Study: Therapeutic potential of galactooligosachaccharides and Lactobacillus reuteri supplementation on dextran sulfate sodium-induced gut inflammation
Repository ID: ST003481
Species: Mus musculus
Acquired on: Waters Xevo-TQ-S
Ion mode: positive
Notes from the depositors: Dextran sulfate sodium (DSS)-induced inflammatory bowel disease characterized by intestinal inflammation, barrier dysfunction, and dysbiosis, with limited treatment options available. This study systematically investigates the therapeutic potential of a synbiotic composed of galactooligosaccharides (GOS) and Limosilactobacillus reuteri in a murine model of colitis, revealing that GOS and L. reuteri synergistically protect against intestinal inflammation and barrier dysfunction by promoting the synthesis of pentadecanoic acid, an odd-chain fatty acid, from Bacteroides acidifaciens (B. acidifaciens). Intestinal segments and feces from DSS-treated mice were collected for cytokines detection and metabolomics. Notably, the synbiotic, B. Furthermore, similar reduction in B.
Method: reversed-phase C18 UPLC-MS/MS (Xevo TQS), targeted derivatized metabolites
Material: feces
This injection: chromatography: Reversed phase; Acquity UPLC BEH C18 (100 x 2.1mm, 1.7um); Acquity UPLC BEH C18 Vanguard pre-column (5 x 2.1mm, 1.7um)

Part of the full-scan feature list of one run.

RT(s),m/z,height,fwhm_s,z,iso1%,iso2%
673,583.200,3.9e5,2,-,-,-
673,507.200,6.2e3,4,-,-,-
674,451.300,7.7e3,4,-,-,-
674,479.300,1.2e4,2,-,-,-
675,559.200,2.1e6,2,-,-,-
675,561.200,4.9e4,2,-,-,-
677,535.200,1.4e4,2,-,-,-
677,538.200,1.4e3,1,-,-,-
681,479.300,9.7e3,3,-,-,-
681,507.200,4.8e3,2,-,-,-
684,507.200,8.6e3,2,-,-,-
684,583.200,1.6e4,1,-,-,-
684,559.200,9.5e4,2,-,-,-
686,538.200,1.7e7,2,-,-,-
686,535.200,4.7e6,2,-,-,-
687,479.300,6.6e3,2,-,-,-
689,507.200,6.4e3,4,-,-,-
690,561.200,2.5e6,2,-,-,-
690,563.200,5.0e4,4,-,-,-
691,451.300,2.2e3,1,-,-,-
695,507.200,9.1e3,9,-,-,-
696,479.300,6.7e3,2,-,-,-
699,451.300,6.9e3,3,-,-,-
699,583.200,1.6e3,2,-,-,-
700,561.200,4.7e4,3,-,-,-
702,535.200,1.2e4,2,-,-,-
702,538.200,1.4e4,2,-,-,-
704,451.300,2.7e3,3,-,-,-
704,563.200,2.7e6,2,-,-,-
704,561.200,7.2e3,1,-,-,-
706,559.200,5.4e3,2,-,-,-
706,538.200,7.5e3,3,-,-,-
707,451.300,4.2e3,3,-,-,-
710,559.200,6.2e3,3,-,-,-
712,563.200,7.4e3,3,-,-,-
715,451.300,4.8e3,2,-,-,-
715,538.200,7.9e3,3,-,-,-
718,559.200,3.6e3,3,-,-,-
719,538.200,1.2e4,2,-,-,-
721,479.300,7.0e3,2,-,-,-
722,563.200,4.0e3,2,-,-,-
724,559.200,3.7e3,1,-,-,-
726,538.200,1.7e4,3,-,-,-
726,561.200,4.4e3,2,-,-,-
727,451.300,2.3e3,2,-,-,-
727,535.200,8.8e3,1,-,-,-
727,563.200,8.8e3,1,-,-,-
731,559.200,1.8e3,2,-,-,-
731,451.300,7.7e2,2,-,-,-
732,507.200,9.6e3,2,-,-,-
732,538.200,3.0e3,3,-,-,-
734,479.300,4.3e3,1,-,-,-
738,479.300,2.5e3,1,-,-,-
740,451.300,2.5e3,2,-,-,-
741,538.200,3.3e3,2,-,-,-
741,535.200,2.9e3,1,-,-,-
741,559.200,2.7e4,1,-,-,-
749,280.900,4.0e3,2,-,-,-
750,559.200,9.4e3,1,-,-,-
750,535.200,1.5e4,1,-,-,-
751,538.200,5.5e3,3,-,-,-
751,479.300,4.8e3,1,-,-,-
752,559.200,3.8e3,2,-,-,-
754,583.200,1.6e4,2,-,-,-
755,507.200,1.5e3,1,-,-,-
755,563.200,4.8e3,3,-,-,-
764,561.200,3.4e3,3,-,-,-
764,559.200,7.1e3,2,-,-,-
764,535.200,4.1e3,3,-,-,-
768,280.900,4.7e3,2,-,-,-
772,535.200,4.5e3,3,-,-,-
775,538.200,1.1e3,2,-,-,-
775,563.200,3.5e3,2,-,-,-
